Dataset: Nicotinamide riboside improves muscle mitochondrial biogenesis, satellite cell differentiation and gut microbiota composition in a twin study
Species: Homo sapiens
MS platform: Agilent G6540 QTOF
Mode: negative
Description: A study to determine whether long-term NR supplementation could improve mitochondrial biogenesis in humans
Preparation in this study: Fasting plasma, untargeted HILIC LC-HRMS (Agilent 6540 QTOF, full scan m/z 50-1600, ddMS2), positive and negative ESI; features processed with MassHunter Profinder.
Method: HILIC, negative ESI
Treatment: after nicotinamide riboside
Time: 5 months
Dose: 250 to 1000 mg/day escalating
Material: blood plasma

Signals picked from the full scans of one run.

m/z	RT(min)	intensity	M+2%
635.001	9.50	8.3e2	-
400.989	9.52	1.0e3	-
518.996	9.52	8.4e2	-
186.104	9.52	7.9e2	-
544.992	9.52	7.9e2	-
244.988	9.53	9.2e2	-
520.999	9.53	8.8e2	-
228.992	9.53	8.0e2	-
356.996	9.54	1.1e3	-
350.990	9.54	9.2e2	-
538.996	9.54	7.9e2	-
300.990	9.55	8.2e2	-
344.983	9.56	9.7e2	-
294.983	9.57	1.1e3	-
256.984	9.58	8.2e2	-
502.995	9.59	8.3e2	-
417.000	9.59	8.2e2	-
372.995	9.61	8.4e2	-
585.009	9.61	8.0e2	-
598.992	9.61	7.8e2	-
318.987	9.62	1.0e3	-
368.998	9.62	8.9e2	-
400.996	9.62	8.8e2	-
522.994	9.62	7.9e2	-
418.998	9.63	1.1e3	-
533.004	9.63	9.0e2	-
342.989	9.64	8.4e2	-
316.994	9.64	8.4e2	-
370.995	9.64	7.9e2	-
435.000	9.64	7.9e2	-
374.990	9.65	1.0e3	-
394.990	9.65	8.1e2	-
466.997	9.66	8.5e2	-
454.997	9.67	8.2e2	-
424.989	9.68	8.2e2	-
276.993	9.69	1.2e3	-
406.993	9.69	7.9e2	-
226.994	9.70	1.0e3	-
119.036	9.72	1.0e3	-
376.988	9.72	8.1e2	-
648.998	9.72	7.8e2	-
490.995	9.73	1.1e3	-
238.995	9.73	8.3e2	-
500.999	9.73	7.8e2	-
346.996	9.74	9.3e2	-
623.004	9.74	8.4e2	-
681.003	9.74	8.3e2	-
602.995	9.74	8.1e2	-
550.999	9.74	7.9e2	-
599.003	9.76	7.9e2	-
302.988	9.77	7.9e2	-
1033.989	9.78	1.1e3	-
386.990	9.78	8.8e2	-
450.991	9.78	7.9e2	-
256.987	9.79	9.9e2	-
601.006	9.79	8.4e2	-
555.006	9.79	8.1e2	-
498.998	9.79	8.0e2	-
741.006	9.80	9.2e2	-
423.000	9.80	8.2e2	-
537.001	9.80	8.0e2	-
262.994	9.80	7.8e2	-
374.995	9.82	8.0e2	-
805.000	9.82	7.9e2	-
430.989	9.83	7.9e2	-
458.993	9.83	7.8e2	-
368.996	9.84	8.6e2	-
268.987	9.85	9.7e2	-
473.002	9.85	8.7e2	-
416.996	9.85	8.3e2	-
517.000	9.85	8.2e2	-
344.986	9.85	8.0e2	-
394.988	9.86	8.5e2	-
713.001	9.87	9.1e2	-
372.998	9.88	1.0e3	-
434.994	9.89	9.0e2	-
242.989	9.89	7.8e2	-
587.001	9.92	9.0e2	-
647.000	9.92	8.5e2	-
340.999	9.93	8.8e2	-
268.988	9.93	8.7e2	-
761.007	9.93	7.8e2	-
244.987	9.94	1.0e3	-
333.002	9.94	9.2e2	-
334.992	9.94	8.3e2	-
346.997	9.94	7.8e2	-
408.996	9.95	7.8e2	-
476.993	9.96	8.4e2	-
132.867	9.96	8.2e2	-
421.001	9.96	8.1e2	-
536.995	9.99	9.1e2	-
376.990	9.99	7.8e2	-
418.993	10.00	1.0e3	-
350.994	10.00	8.9e2	-
406.993	10.00	8.7e2	-
631.002	10.00	7.8e2	-
228.992	10.01	9.7e2	-
679.001	10.01	9.7e2	-
472.998	10.01	7.9e2	-
649.001	10.01	7.9e2	-
438.994	10.01	7.8e2	-
422.994	10.01	7.8e2	-
490.992	10.02	8.7e2	-
338.993	10.03	8.7e2	-
478.995	10.03	8.3e2	-
588.995	10.04	8.1e2	-
402.991	10.04	7.7e2	-
500.993	10.05	7.9e2	-
326.990	10.07	1.1e3	-
294.985	10.07	9.6e2	-
454.997	10.07	9.2e2	-
534.997	10.07	8.5e2	-
372.998	10.07	7.8e2	-
468.995	10.08	8.7e2	-
344.992	10.09	9.6e2	-
448.997	10.09	8.1e2	-
280.989	10.10	8.8e2	-
324.992	10.10	8.5e2	-
480.996	10.11	7.8e2	-
318.988	10.11	7.7e2	-
470.996	10.12	8.7e2	-
230.987	10.12	8.5e2	-
226.995	10.13	9.1e2	-
564.993	10.13	8.2e2	-
472.997	10.14	8.4e2	-
404.998	10.14	8.4e2	-
294.987	10.14	8.3e2	-
400.992	10.15	1.0e3	-
438.996	10.15	8.2e2	-
326.994	10.17	8.4e2	-
374.991	10.18	9.7e2	-
544.996	10.18	8.0e2	-
276.993	10.19	1.0e3	-
408.994	10.19	8.6e2	-
568.998	10.20	8.4e2	-
546.999	10.21	8.2e2	-
346.995	10.21	8.1e2	-
394.991	10.22	9.4e2	-
468.995	10.22	8.5e2	-
450.996	10.22	7.9e2	-
452.997	10.24	9.1e2	-
562.997	10.24	8.5e2	-
488.993	10.25	8.1e2	-
490.991	10.27	8.9e2	-
294.983	10.27	8.7e2	-
368.991	10.27	8.0e2	-
549.000	10.28	7.8e2	-
486.998	10.31	8.4e2	-
458.994	10.31	8.0e2	-
374.994	10.33	1.0e3	-
416.999	10.33	8.1e2	-
431.001	10.34	7.9e2	-
432.995	10.34	7.8e2	-
268.986	10.35	1.2e3	-
292.986	10.35	9.7e2	-
384.993	10.35	8.7e2	-
482.992	10.35	8.5e2	-
442.995	10.35	8.0e2	-
314.990	10.37	1.1e3	-
394.986	10.37	9.8e2	-
259.001	10.37	8.5e2	-
475.001	10.37	7.9e2	-
388.994	10.38	9.3e2	-
368.992	10.38	8.8e2	-
382.995	10.38	7.8e2	-
619.000	10.39	9.4e2	-
430.994	10.39	8.7e2	-
374.990	10.40	1.2e3	-
581.000	10.40	8.0e2	-
552.994	10.40	7.8e2	-
540.992	10.41	8.0e2	-
564.999	10.42	8.3e2	-
823.005	10.42	7.8e2	-
344.981	10.43	1.1e3	-
566.998	10.43	9.5e2	-
500.999	10.43	9.0e2	-
438.999	10.44	9.5e2	-
250.994	10.44	8.2e2	-
386.990	10.44	8.1e2	-
396.993	10.45	8.0e2	-
500.990	10.45	7.9e2	-
470.995	10.46	8.3e2	-
473.000	10.46	8.3e2	-
660.999	10.46	8.1e2	-
572.994	10.46	8.0e2	-
486.995	10.46	7.8e2	-
434.993	10.47	9.3e2	-
587.000	10.47	8.0e2	-
412.995	10.47	7.8e2	-
554.996	10.48	8.2e2	-
448.996	10.49	9.2e2	-
350.993	10.49	8.5e2	-
679.001	10.51	9.7e2	-
458.991	10.51	9.5e2	-
274.994	10.51	8.2e2	-
324.993	10.52	9.6e2	-
610.997	10.52	8.0e2	-
420.997	10.53	1.0e3	-
503.001	10.53	8.2e2	-
651.000	10.54	8.5e2	-
414.997	10.54	8.2e2	-
506.990	10.55	8.9e2	-
280.987	10.55	8.7e2	-
390.998	10.56	9.8e2	-
901.004	10.58	8.1e2	-
370.997	10.60	8.2e2	-
472.998	10.61	8.0e2	-
504.999	10.62	8.3e2	-
699.002	10.62	7.7e2	-
102.976	10.63	1.1e3	-
354.998	10.63	8.3e2	-
302.990	10.63	7.8e2	-
681.006	10.64	8.4e2	-
180.974	10.65	1.0e3	-
484.992	10.65	7.9e2	-
394.984	10.66	8.8e2	-
318.987	10.67	1.0e3	-
334.992	10.68	8.5e2	-
274.993	10.71	8.4e2	-
376.989	10.75	9.7e2	-
400.994	10.75	8.7e2	-
452.998	10.77	9.5e2	-
226.995	10.78	9.0e2	-
298.995	10.80	9.2e2	-
450.995	10.81	1.2e3	-
487.004	10.81	8.8e2	-
592.994	10.81	8.8e2	-
679.007	10.82	1.0e3	-
657.003	10.82	9.5e2	-
599.001	10.82	9.1e2	-
586.993	10.82	7.8e2	-
775.008	10.83	9.8e2	-
226.996	10.83	8.5e2	-
587.005	10.84	9.1e2	-
656.994	10.84	8.6e2	-
386.987	10.84	8.3e2	-
461.005	10.84	8.0e2	-
341.002	10.85	1.0e3	-
500.994	10.86	1.0e3	-
578.995	10.86	9.9e2	-
398.995	10.86	9.4e2	-
376.995	10.86	8.9e2	-
448.991	10.87	9.8e2	-
602.995	10.87	8.9e2	-
483.002	10.87	7.9e2	-
352.990	10.88	1.0e3	-
579.006	10.88	9.3e2	-
648.995	10.88	7.9e2	-
176.998	10.89	8.3e2	-
307.001	10.89	7.8e2	-
597.000	10.91	1.0e3	-
230.989	10.91	9.6e2	-
569.002	10.91	9.1e2	-
600.994	10.91	9.0e2	-
643.001	10.91	8.8e2	-
607.000	10.91	8.0e2	-
404.993	10.92	1.1e3	-
561.003	10.92	9.7e2	-
402.997	10.92	9.5e2	-
274.990	10.92	8.9e2	-
362.992	10.92	8.9e2	-
675.001	10.92	8.5e2	-
737.004	10.92	7.9e2	-
372.998	10.93	1.1e3	-
388.996	10.93	9.7e2	-
568.987	10.93	9.6e2	-
651.001	10.93	9.3e2	-
272.996	10.93	8.9e2	-
348.996	10.94	1.1e3	-
829.004	10.94	9.6e2	-
352.985	10.94	8.6e2	-
837.006	10.94	8.5e2	-
643.010	10.94	8.2e2	-
626.996	10.94	8.1e2	-
516.996	10.95	1.0e3	-
259.001	10.95	9.9e2	-
474.991	10.95	9.1e2	-
730.999	10.95	8.9e2	-
672.992	10.95	8.8e2	-
697.005	10.95	8.8e2	-
368.993	10.96	1.1e3	-
306.995	10.96	1.1e3	-
436.995	10.96	1.0e3	-
512.999	10.96	1.0e3	-
370.997	10.96	9.9e2	-
867.007	10.96	8.9e2	-
863.002	10.96	8.6e2	-
283.000	10.96	8.2e2	-
522.998	10.97	1.2e3	-
630.999	10.97	1.0e3	-
725.003	10.97	9.2e2	-
718.993	10.97	8.9e2	-
627.008	10.97	8.3e2	-
362.986	10.97	8.3e2	-
684.991	10.97	7.8e2	-
392.995	10.98	1.2e3	-
396.993	10.98	1.1e3	-
274.995	10.98	1.0e3	-
696.995	10.98	9.4e2	-
775.008	10.98	8.5e2	-
365.002	10.98	7.8e2	-
763.009	10.99	9.6e2	-
583.000	10.99	9.5e2	-
316.988	10.99	9.3e2	-
570.996	11.00	1.1e3	-
398.996	11.00	9.2e2	-
809.005	11.00	9.1e2	-
320.997	11.00	9.0e2	-
933.007	11.00	8.4e2	-
816.999	11.00	8.0e2	-
846.998	11.00	8.0e2	-
709.003	11.01	1.1e3	-
604.996	11.01	1.1e3	-
584.996	11.01	9.9e2	-
701.001	11.01	9.6e2	-
612.997	11.01	8.6e2	-
745.004	11.01	8.6e2	-
674.993	11.01	7.8e2	-
711.001	11.02	1.0e3	-
499.000	11.02	1.0e3	-
526.993	11.02	9.9e2	-
594.989	11.02	9.6e2	-
874.996	11.02	8.9e2	-
735.000	11.02	8.6e2	-
346.994	11.03	1.2e3	-
438.998	11.03	1.1e3	-
378.993	11.03	1.1e3	-
492.994	11.03	1.1e3	-
456.995	11.03	1.0e3	-
496.996	11.03	9.9e2	-
414.999	11.03	9.8e2	-
652.995	11.03	9.2e2	-
520.999	11.03	8.9e2	-
606.991	11.03	8.7e2	-
434.995	11.04	1.2e3	-
348.996	11.04	1.2e3	-
336.990	11.04	1.2e3	-
528.994	11.04	1.1e3	-
517.002	11.04	1.1e3	-
460.990	11.04	9.7e2	-
236.996	11.04	9.3e2	-
412.994	11.04	8.8e2	-
466.995	11.05	1.0e3	-
788.991	11.05	8.8e2	-
811.004	11.05	8.1e2	-
574.997	11.06	1.2e3	-
392.991	11.06	1.2e3	-
663.004	11.06	1.1e3	-
648.998	11.06	1.1e3	-
316.990	11.06	1.1e3	-
599.001	11.06	1.1e3	-
551.000	11.06	1.1e3	-
510.992	11.06	1.1e3	-
731.001	11.06	1.1e3	-
504.997	11.06	1.1e3	-
566.997	11.06	9.6e2	-
901.007	11.06	8.7e2	-
280.985	11.07	1.2e3	-
748.999	11.07	8.5e2	-
724.995	11.07	8.1e2	-
939.012	11.07	7.9e2	-
368.989	11.08	1.1e3	-
571.000	11.08	1.1e3	-
470.992	11.08	1.1e3	-
650.998	11.08	1.0e3	-
486.996	11.08	1.0e3	-
665.003	11.08	9.6e2	-
288.995	11.08	9.3e2	-
773.000	11.08	8.8e2	-
821.003	11.08	8.6e2	-
528.998	11.09	1.2e3	-
642.999	11.09	1.1e3	-
420.996	11.09	1.0e3	-
290.989	11.09	7.8e2	-
677.001	11.10	1.2e3	-
593.000	11.10	1.1e3	-
428.993	11.10	1.1e3	-
646.999	11.10	1.1e3	-
681.000	11.10	1.0e3	-
793.007	11.10	8.4e2	-
843.004	11.10	8.3e2	-
991.008	11.10	8.2e2	-
695.000	11.11	1.2e3	-
424.996	11.11	1.1e3	-
585.003	11.11	1.1e3	-
743.000	11.11	9.7e2	-
718.999	11.11	9.7e2	-
781.000	11.11	9.6e2	-
312.992	11.11	9.4e2	-
508.995	11.12	1.2e3	-
341.002	11.12	1.2e3	-
280.991	11.12	1.1e3	-
607.004	11.12	1.1e3	-
430.993	11.12	1.1e3	-
723.002	11.12	1.1e3	-
635.000	11.12	1.1e3	-
426.994	11.12	9.4e2	-
379.000	11.12	9.4e2	-
762.998	11.12	8.9e2	-
520.995	11.13	1.2e3	-
